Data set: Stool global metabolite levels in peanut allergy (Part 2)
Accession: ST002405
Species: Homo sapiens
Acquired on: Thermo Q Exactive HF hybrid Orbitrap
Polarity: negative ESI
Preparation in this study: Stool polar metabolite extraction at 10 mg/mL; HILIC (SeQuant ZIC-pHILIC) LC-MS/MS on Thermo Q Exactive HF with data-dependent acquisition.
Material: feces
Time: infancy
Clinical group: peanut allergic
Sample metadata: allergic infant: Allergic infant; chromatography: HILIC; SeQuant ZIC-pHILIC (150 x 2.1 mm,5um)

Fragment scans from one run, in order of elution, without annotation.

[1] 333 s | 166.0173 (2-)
top (>60%): [166.018]
high (25-60%): [79.956]
low (<5%): [80.964]

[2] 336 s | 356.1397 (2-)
top (>60%): [73.028, 101.023, 161.045]
high (25-60%): [59.013, 71.013, 97.029, 179.056, 312.194]
mid (5-25%): [83.013, 85.029, 87.007, 89.024, 113.023, 115.039, 116.071, 119.034, 125.023, 143.034, 221.067, 227.128, 281.087, 296.119, 338.216, 341.109]
low (<5%): [69.033, 81.034, 95.013, 129.102, 145.097, 173.092, 183.802, 209.118, 221.091, 263.076, 338.173, 383.123]

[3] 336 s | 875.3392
top (>60%): [59.013, 101.023, 161.045]
high (25-60%): [71.013, 73.028, 179.056, 221.067, 383.120, 545.174, 665.217, 875.342]
mid (5-25%): [83.013, 85.028, 89.023, 97.028, 113.023, 119.034, 125.023, 143.034, 263.079, 281.088, 323.099, 341.110, 503.164, 587.183]
low (<5%): [55.018, 69.033, 87.007, 95.012, 133.051, 365.111, 443.142, 605.192]

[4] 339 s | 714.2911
top (>60%): [161.045]
high (25-60%): [59.013, 71.013, 73.028, 89.023, 101.023, 162.048, 179.056, 221.067, 341.110, 342.113, 504.167, 714.293]
mid (5-25%): [83.013, 85.029, 97.029, 102.027, 113.023, 119.034, 143.034, 180.059, 222.070, 383.121, 384.123, 425.132, 426.135, 443.142, 444.146, 503.163]
low (<5%): [72.016, 87.007, 95.013, 98.031, 115.039, 263.077, 281.087]

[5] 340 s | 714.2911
top (>60%): [161.045]
high (25-60%): [59.013, 71.013, 73.028, 89.023, 101.023, 179.056, 221.066, 341.110, 342.113, 504.167, 714.293]
mid (5-25%): [83.013, 85.028, 97.029, 102.027, 113.023, 119.034, 143.034, 162.048, 180.059, 222.071, 281.086, 383.120, 384.125, 425.128, 426.137, 443.138, 444.147, 503.162]
low (<5%): [60.016, 98.031, 115.039, 125.023, 131.033, 263.077]

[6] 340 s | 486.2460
top (>60%): [324.194, 486.247]
high (25-60%): [396.215]
mid (5-25%): [114.055, 124.027, 194.118, 209.130, 366.204]
low (<5%): [59.013, 71.012, 166.087, 211.109, 300.324]

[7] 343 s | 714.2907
top (>60%): [161.045]
high (25-60%): [59.013, 71.013, 73.028, 89.023, 101.023, 162.049, 179.056, 221.067, 341.110, 342.113, 504.166, 714.294]
mid (5-25%): [83.013, 85.029, 97.029, 102.026, 113.024, 115.039, 119.034, 143.035, 180.059, 222.069, 263.076, 383.120, 384.124, 425.128, 426.132, 443.139, 444.143, 503.163]
low (<5%): [60.016, 87.007, 90.026, 281.086, 282.091]

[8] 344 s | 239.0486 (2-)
top (>60%): [239.049]
high (25-60%): [96.959]
mid (5-25%): [79.956, 221.093]
low (<5%): [113.071, 139.050, 195.114, 223.027, 381.139]

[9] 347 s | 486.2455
top (>60%): [324.193, 486.247]
high (25-60%): [396.215]
mid (5-25%): [114.055, 124.027, 194.119, 209.130, 366.205]
low (<5%): [166.086, 167.046, 181.098, 211.109]

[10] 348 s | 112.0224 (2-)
top (>60%): [112.023]
low (<5%): [58.937, 70.698, 71.140, 71.342, 74.415, 77.443, 77.666, 77.686, 77.703, 81.150, 84.710, 84.771, 96.230, 101.805, 107.880]

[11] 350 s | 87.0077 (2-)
top (>60%): [87.044]
low (<5%): [87.008]

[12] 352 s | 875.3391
top (>60%): [101.023, 161.045]
high (25-60%): [59.013, 71.013, 73.028, 179.056, 221.067, 383.120, 545.174, 665.216, 875.342]
mid (5-25%): [83.013, 85.028, 87.008, 89.023, 97.029, 113.023, 119.034, 143.034, 263.078, 281.088, 323.099, 341.109, 443.140, 503.163, 587.184]
low (<5%): [57.033, 69.033, 95.013, 125.023, 131.034, 300.375, 365.111, 605.194]

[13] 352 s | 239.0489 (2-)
top (>60%): [239.049]
high (25-60%): [96.959]
mid (5-25%): [79.956, 221.093, 381.138]
low (<5%): [80.964, 195.114, 223.029, 297.118]

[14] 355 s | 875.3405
top (>60%): [59.013, 101.023, 161.045]
high (25-60%): [71.013, 73.028, 179.056, 221.067, 383.120, 503.163, 545.174, 665.217, 875.343]
mid (5-25%): [83.013, 85.029, 89.023, 97.029, 113.024, 119.034, 125.024, 143.034, 263.078, 281.089, 323.099, 341.109, 587.184]
low (<5%): [55.018, 57.033, 58.005, 69.033, 87.008, 95.013, 115.039, 131.034, 365.111, 443.140, 605.202]

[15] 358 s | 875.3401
top (>60%): [59.013, 101.023, 161.045]
high (25-60%): [71.013, 73.028, 179.056, 221.067, 383.120, 545.174, 665.216, 875.342]
mid (5-25%): [83.013, 85.029, 87.008, 89.023, 97.029, 113.023, 119.034, 125.024, 143.034, 263.077, 281.089, 323.099, 341.109, 443.142, 503.162, 587.185]
low (<5%): [55.018, 69.033, 72.992, 95.013, 115.039, 131.034, 365.109, 605.194]

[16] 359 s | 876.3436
top (>60%): [59.013, 101.023, 161.045, 876.346]
high (25-60%): [71.013, 73.029, 89.023, 179.056, 221.067, 383.120, 546.178, 666.219]
mid (5-25%): [83.013, 85.028, 87.008, 97.029, 102.027, 113.024, 119.034, 143.034, 162.048, 180.059, 222.070, 263.079, 281.089, 323.099, 324.102, 341.109, 342.113, 384.125, 503.163, 504.167, 545.174, 588.191, 665.220]
low (<5%): [587.185]

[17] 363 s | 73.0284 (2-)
top (>60%): [73.028]

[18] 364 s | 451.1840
top (>60%): [225.088]
mid (5-25%): [82.029, 181.098]

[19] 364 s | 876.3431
top (>60%): [59.013, 101.023, 161.045, 876.346]
high (25-60%): [71.013, 73.028, 179.056, 221.067, 383.121, 666.221]
mid (5-25%): [72.016, 83.013, 85.028, 89.023, 97.028, 102.027, 113.023, 119.034, 125.023, 143.035, 162.048, 180.059, 222.070, 263.078, 323.098, 324.105, 341.110, 342.114, 384.123, 503.162, 504.165, 545.173, 546.176, 588.187, 665.212]
low (<5%): [87.007]

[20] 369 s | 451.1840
top (>60%): [225.088]
mid (5-25%): [82.029, 181.098]

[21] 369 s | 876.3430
top (>60%): [59.013, 101.023, 161.045, 876.346]
high (25-60%): [71.013, 73.028, 179.056, 221.067, 383.120, 384.124, 546.177, 666.222]
mid (5-25%): [69.033, 83.013, 85.028, 87.008, 89.023, 97.029, 102.027, 113.023, 119.034, 125.024, 143.034, 162.049, 180.059, 222.070, 263.077, 323.100, 324.103, 341.109, 342.114, 503.162, 504.169, 545.175, 588.191, 665.215]

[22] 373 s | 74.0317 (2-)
top (>60%): [74.032]
low (<5%): [62.947, 70.964, 77.248, 84.448, 84.805, 84.819]

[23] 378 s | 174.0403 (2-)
top (>60%): [112.039]
high (25-60%): [130.050]
mid (5-25%): [87.008, 100.039, 128.071, 174.041]
low (<5%): [72.044, 86.023]

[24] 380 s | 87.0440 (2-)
top (>60%): [87.044]
low (<5%): [57.500, 58.931, 58.935, 59.250, 61.408, 62.948, 68.206, 71.080, 71.339, 77.541, 77.680, 77.756, 77.825, 77.920, 77.940, 80.890, 84.814, 84.820]

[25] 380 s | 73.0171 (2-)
top (>60%): [73.028]

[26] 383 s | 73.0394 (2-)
top (>60%): [73.028]

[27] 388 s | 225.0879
top (>60%): [181.098, 225.088]
high (25-60%): [82.029]
low (<5%): [112.040, 114.055, 153.066]

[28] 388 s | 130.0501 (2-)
top (>60%): [88.039]
mid (5-25%): [130.050]
low (<5%): [77.586, 77.624, 77.655, 77.679, 77.941, 81.146, 81.171, 84.828, 88.835, 133.256]

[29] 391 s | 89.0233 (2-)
top (>60%): [89.023]
low (<5%): [55.524, 58.935, 59.012, 60.826, 70.695, 73.652, 75.506, 76.816, 76.822, 83.300, 83.836, 83.963, 92.157, 96.233, 96.570, 101.228]

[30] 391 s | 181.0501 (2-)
top (>60%): [163.040, 181.050]
high (25-60%): [82.029, 135.044]
mid (5-25%): [72.992, 112.039, 119.049, 134.037]
low (<5%): [107.049, 110.024, 153.066, 163.088]
